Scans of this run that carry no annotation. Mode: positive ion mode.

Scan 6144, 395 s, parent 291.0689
84.0403:100 | 102.0482:33 | 116.0717:33 | 130.0521:33 | 187.0503:67
211.0563:33 | 273.0508:67 | 273.1065:67

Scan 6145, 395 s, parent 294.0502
86.0919:33 | 104.1083:67 | 132.0727:33 | 146.0288:67 | 162.0173:67
162.0280:67 | 203.0415:100 | 230.1193:33 | 230.1364:33

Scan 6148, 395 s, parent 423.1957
104.9891:20 | 174.0022:20 | 179.0223:20 | 216.0173:20 | 222.0190:20
234.0303:100 | 266.1108:80 | 280.0824:20 | 293.9969:20 | 308.1255:80
308.1452:40 | 423.1981:20

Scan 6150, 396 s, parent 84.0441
42.0350:100 | 84.0467:100

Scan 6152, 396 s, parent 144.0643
56.0454:100 | 81.0668:100

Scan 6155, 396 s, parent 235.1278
46.0630:100 | 56.0496:3 | 57.0652:3 | 70.0620:3 | 84.0441:18
86.0071:3 | 102.0524:10 | 130.0505:24 | 148.0548:8 | 148.0685:3

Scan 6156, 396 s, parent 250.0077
59.0589:25 | 84.0415:25 | 85.0273:25 | 97.0267:25 | 97.0323:25
100.0199:50 | 101.0216:25 | 116.0157:50 | 130.0409:50 | 130.0473:25
163.0241:50 | 204.0519:100

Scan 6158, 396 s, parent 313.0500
91.0547:100 | 192.0280:100

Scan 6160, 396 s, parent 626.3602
104.0495:5 | 215.9988:5 | 280.1059:5 | 409.9651:5 | 449.0134:5
449.0312:5 | 470.9890:5 | 582.3016:5 | 582.3456:10 | 626.3596:100

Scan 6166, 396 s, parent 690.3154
70.0668:67 | 104.0583:33 | 155.0784:33 | 160.0435:33 | 168.0594:33
169.0957:33 | 176.0791:33 | 211.1383:33 | 256.1205:33 | 265.0714:33
280.0522:33 | 354.1199:33 | 355.0619:67 | 455.1029:67 | 471.2214:67
471.2427:67 | 501.7657:67 | 530.1100:67 | 530.1553:67 | 531.1231:100
531.1523:100 | 531.1782:67

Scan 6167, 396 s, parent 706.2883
662.1783:17 | 676.1878:17 | 706.2928:100

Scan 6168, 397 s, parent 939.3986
216.0114:100 | 783.1431:100 | 833.8859:100

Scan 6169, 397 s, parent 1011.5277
1011.0489:12 | 1011.1874:6 | 1011.2678:6 | 1011.3215:6 | 1011.3796:12
1011.4019:24 | 1011.4332:18 | 1011.5226:100 | 1011.6477:18 | 1011.6790:6
1011.7371:6 | 1011.8801:6 | 1011.9427:12 | 1011.9651:12

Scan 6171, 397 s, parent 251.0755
59.0514:100 | 72.0771:50 | 72.0855:50 | 84.0803:50 | 118.0208:50
125.0690:50

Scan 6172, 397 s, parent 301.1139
70.0633:100 | 84.0429:67 | 110.0169:33 | 126.0705:33 | 127.0760:33
152.0397:33 | 169.0647:33 | 194.0587:33

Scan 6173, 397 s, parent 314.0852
70.0633:100 | 84.0442:100

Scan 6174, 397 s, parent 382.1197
74.0046:50 | 170.0473:50 | 235.0119:50 | 254.1139:100 | 254.1273:50
267.0541:50 | 285.0645:100 | 337.0911:50 | 365.1119:50

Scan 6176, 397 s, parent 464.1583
261.0873:100

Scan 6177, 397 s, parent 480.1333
70.0621:5 | 155.1028:5 | 172.1427:5 | 200.0474:5 | 232.1427:5
233.1394:10 | 250.1489:5 | 291.1203:5 | 304.1967:10 | 305.1484:5
323.1237:5 | 360.1107:5 | 365.1334:10 | 365.1575:10 | 402.2828:5
436.2426:5 | 463.2451:5 | 480.1337:100

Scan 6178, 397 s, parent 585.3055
325.1527:100 | 357.2444:100 | 358.2332:100

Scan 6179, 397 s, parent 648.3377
631.3678:13 | 648.3441:100

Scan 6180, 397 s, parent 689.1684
176.0716:28 | 258.0988:14 | 302.1122:14 | 352.0946:14 | 355.0672:56
380.0648:14 | 380.0949:28 | 455.0909:28 | 455.1149:14 | 530.1326:100
530.1682:42 | 689.1630:42

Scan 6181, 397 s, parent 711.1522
367.0881:20 | 530.9871:20 | 558.1169:20 | 667.1887:60 | 711.1561:100

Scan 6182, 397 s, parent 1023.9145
1023.4547:20 | 1023.5850:40 | 1023.6390:40 | 1023.9492:100 | 1024.0032:40
1024.1920:20

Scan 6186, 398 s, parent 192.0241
42.0333:100 | 58.9974:100 | 62.9839:100 | 84.0365:100 | 88.0391:100
100.0144:100

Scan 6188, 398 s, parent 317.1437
70.0645:67 | 72.0795:33 | 86.0946:33 | 130.0939:33 | 143.1111:33
155.0731:33 | 170.0436:100 | 189.0547:67 | 211.1219:33 | 235.0550:33
272.0512:33

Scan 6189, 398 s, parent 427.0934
130.0475:33 | 136.0590:33 | 177.0258:33 | 177.0407:67 | 210.9995:33
211.0219:67 | 235.0227:67 | 249.0588:100 | 251.0743:33 | 366.0039:33
367.0612:33

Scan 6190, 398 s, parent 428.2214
70.0609:67 | 70.0703:67 | 104.1113:33 | 116.0658:33 | 136.0558:33
183.1372:33 | 197.0989:33 | 211.1485:33 | 218.1481:100 | 225.0889:33
226.0746:33 | 229.9725:33 | 255.1454:67 | 277.0269:33 | 282.1868:33
286.0880:33 | 295.1333:67 | 295.1405:33 | 313.1485:67 | 331.1091:67
331.1245:33 | 428.2203:100

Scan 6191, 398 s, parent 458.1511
70.0621:50 | 116.0749:50 | 129.0957:25 | 197.1068:50 | 291.1251:25
294.0937:25 | 308.1135:25 | 343.1762:50 | 361.1007:25 | 361.1888:100
422.1961:25 | 440.2257:25

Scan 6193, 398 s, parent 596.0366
213.9984:33 | 401.1787:33 | 405.0100:33 | 405.0468:33 | 448.9931:100
449.0140:33 | 499.2288:33

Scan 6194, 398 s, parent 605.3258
379.2051:7 | 379.2215:14 | 379.2461:7 | 587.3079:7 | 605.3262:100

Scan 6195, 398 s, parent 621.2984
405.0242:9 | 605.3331:9 | 621.2958:100

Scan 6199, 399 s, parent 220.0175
62.9794:100 | 85.0495:100 | 145.0965:100

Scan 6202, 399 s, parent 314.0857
70.0645:100

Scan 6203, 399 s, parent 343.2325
70.0633:50 | 84.0803:50 | 110.0685:25 | 111.0970:25 | 129.0973:50
150.0984:25 | 197.0338:25 | 211.0893:25 | 215.1325:100 | 307.1991:25

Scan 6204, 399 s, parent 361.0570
70.0668:19 | 72.0783:13 | 100.0481:13 | 112.0841:19 | 113.0757:13
116.0688:13 | 134.0602:13 | 152.9734:13 | 158.0869:32 | 158.1046:13
167.9902:26 | 169.0683:13 | 169.9978:26 | 170.0125:32 | 172.1077:13
175.1201:52 | 180.0638:13 | 214.0045:100 | 215.1140:32 | 224.1012:13
284.1353:13 | 343.1658:13

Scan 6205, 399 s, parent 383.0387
129.0239:12 | 161.9960:25 | 169.9923:12 | 170.0033:12 | 174.0080:12
174.9900:12 | 184.0149:37 | 184.0302:12 | 189.9542:12 | 191.9913:37
192.0029:12 | 192.0282:37 | 194.9897:12 | 203.0538:12 | 207.9873:25
214.0025:100 | 235.9716:25 | 235.9823:25 | 253.9795:12 | 254.0086:25
287.1086:12 | 323.1313:37

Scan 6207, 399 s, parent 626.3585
355.1837:5 | 428.2726:5 | 479.0197:5 | 582.2955:5 | 582.3260:10
626.3533:100

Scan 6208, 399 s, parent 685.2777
246.1115:5 | 263.1280:5 | 263.1508:20 | 356.0794:5 | 430.0688:5
598.2628:5 | 607.2673:10 | 607.2915:25 | 641.2788:50 | 641.3145:20
641.3394:10 | 685.2803:100

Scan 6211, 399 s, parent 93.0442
66.0309:100 | 93.0407:40

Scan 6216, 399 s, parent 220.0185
62.9827:100 | 104.9906:25 | 122.0668:25 | 130.0218:25 | 157.0779:25
205.1577:25

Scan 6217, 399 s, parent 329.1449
82.0593:8 | 84.0545:33 | 84.0597:25 | 98.9814:8 | 110.0670:8
119.0566:8 | 134.0699:25 | 136.0902:33 | 151.1003:77 | 162.0587:16
162.0676:8 | 176.0866:8 | 180.0751:16 | 184.0702:8 | 197.1068:100
329.1482:8

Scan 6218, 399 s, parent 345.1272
72.0807:33 | 84.0520:33 | 95.0590:33 | 114.0520:33 | 137.0673:33
142.0422:33 | 163.0835:33 | 168.0777:33 | 198.0312:33 | 198.0430:33
213.0907:33 | 225.0826:33 | 226.0661:100 | 232.1556:33 | 239.0967:67
244.0721:33 | 255.0758:33 | 257.0929:33 | 257.1199:33 | 283.1318:33
301.1165:33 | 345.1261:67

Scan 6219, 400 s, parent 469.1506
123.0531:100 | 143.0253:33 | 226.0661:33 | 243.0896:100 | 243.1005:67
243.1181:33 | 345.1339:33 | 349.1108:33

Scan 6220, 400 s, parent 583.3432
70.0574:2 | 129.1037:5 | 161.1315:5 | 169.1323:5 | 199.1104:2
227.0941:5 | 227.1047:5 | 260.2003:5 | 260.2162:2 | 324.1273:2
324.1729:5 | 325.2136:2 | 357.2418:56 | 357.2816:9 | 423.2044:5
423.2391:5 | 423.2564:2 | 468.2641:5 | 468.2914:5 | 486.2652:5
486.3148:5 | 583.3404:100

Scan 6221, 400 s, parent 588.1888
70.0621:20 | 70.0703:13 | 122.0715:13 | 169.1360:20 | 197.1285:13
229.0890:7 | 246.1379:7 | 283.1105:7 | 288.0475:7 | 315.0912:20
315.1061:13 | 315.1161:7 | 402.1024:7 | 429.1484:7 | 430.2087:7
432.9937:20 | 433.0054:26 | 459.1559:100 | 471.7340:7 | 570.1690:13
570.2025:13 | 583.3370:7

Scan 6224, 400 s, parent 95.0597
41.0380:100 | 54.0325:50 | 67.0408:50 | 68.0490:100 | 95.0576:100

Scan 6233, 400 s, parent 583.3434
86.0907:5 | 110.0641:5 | 144.1012:5 | 161.1262:14 | 161.1315:5
169.1414:9 | 197.1226:5 | 227.0920:9 | 227.1110:5 | 260.2003:5
314.9864:5 | 315.0013:9 | 324.1501:9 | 324.1627:5 | 325.1983:5
357.2578:100 | 386.0411:5 | 395.2172:5 | 395.2340:5 | 423.1813:5
423.2189:9 | 547.3207:9

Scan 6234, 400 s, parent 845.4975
367.1662:2 | 717.3790:2 | 842.8493:2 | 845.4868:100

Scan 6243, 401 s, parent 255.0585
73.0263:33 | 123.0500:67 | 123.0609:33 | 126.0216:33 | 140.0280:67
140.9691:33 | 156.0177:33 | 156.0300:100 | 165.0472:33

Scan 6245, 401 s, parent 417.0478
46.0611:3 | 70.0644:7 | 88.0312:3 | 104.9849:7 | 115.0944:7
126.9715:7 | 158.0905:3 | 160.0364:3 | 175.1089:3 | 199.9897:3
202.0078:3 | 203.1539:10 | 212.0888:3 | 215.0707:3 | 220.0075:3
220.0283:3 | 223.9750:3 | 223.9918:7 | 241.9975:100 | 273.1068:3
288.1333:3 | 288.1977:7

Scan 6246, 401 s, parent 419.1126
81.0466:5 | 122.0699:100 | 126.0374:17 | 144.0405:3 | 144.0523:3
222.0276:5 | 241.9953:3 | 298.0445:16 | 419.1180:3

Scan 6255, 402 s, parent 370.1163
83.0616:33 | 104.1084:33 | 110.0641:33 | 110.0744:67 | 156.0809:67
168.9843:33 | 168.9953:33 | 170.0051:100 | 170.9978:100 | 172.0192:33
223.0695:33 | 232.0164:33 | 236.0579:33 | 265.0439:33 | 280.0686:33
324.0463:33

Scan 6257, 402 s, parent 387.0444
60.0795:3 | 70.0656:3 | 86.0907:6 | 86.0998:6 | 116.0173:3
125.0046:5 | 131.0413:8 | 162.0264:5 | 168.0048:5 | 179.0451:3
184.0702:100 | 209.0058:3 | 259.1247:5 | 266.9898:5

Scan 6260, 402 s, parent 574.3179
136.0656:100 | 184.1045:33 | 232.0785:33 | 275.1705:67 | 282.1301:33
299.0255:33 | 348.0666:67 | 428.0429:67 | 517.2729:33 | 556.2825:33

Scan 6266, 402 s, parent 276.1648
56.0466:25 | 60.0513:50 | 60.0611:50 | 70.0645:50 | 88.0708:25
99.0500:25 | 112.0798:25 | 115.0840:25 | 116.0644:25 | 126.0943:25
130.0957:50 | 158.0871:50 | 173.0919:25 | 175.1148:100 | 175.1296:50
230.1305:25

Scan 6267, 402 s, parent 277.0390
60.0448:27 | 62.9806:18 | 84.0405:44 | 102.0584:100 | 112.0367:9
130.0444:44 | 148.0586:44 | 161.0319:9 | 162.0106:27 | 176.1222:18
187.0374:27 | 199.0650:9

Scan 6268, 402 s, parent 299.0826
170.0420:100 | 170.0493:25 | 194.1079:25 | 281.0811:25

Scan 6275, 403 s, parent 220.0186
56.0519:100 | 62.9795:100 | 104.9922:100 | 205.1600:100

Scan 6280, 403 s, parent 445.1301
70.0645:3 | 72.0772:3 | 129.0991:3 | 130.0989:3 | 158.9984:3
184.0685:3 | 259.0685:3 | 312.1749:3 | 325.0797:3 | 325.1075:3
341.0272:3 | 427.1514:3 | 428.1016:3 | 445.1312:100

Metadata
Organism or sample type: Homo sapiens
Instrument: ABI Sciex 6600 TripleTOF
Study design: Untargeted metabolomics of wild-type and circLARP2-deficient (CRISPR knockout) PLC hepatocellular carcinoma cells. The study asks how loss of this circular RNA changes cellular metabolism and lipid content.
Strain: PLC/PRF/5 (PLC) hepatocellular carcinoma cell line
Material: Cultured cells
Genotype: wild type
This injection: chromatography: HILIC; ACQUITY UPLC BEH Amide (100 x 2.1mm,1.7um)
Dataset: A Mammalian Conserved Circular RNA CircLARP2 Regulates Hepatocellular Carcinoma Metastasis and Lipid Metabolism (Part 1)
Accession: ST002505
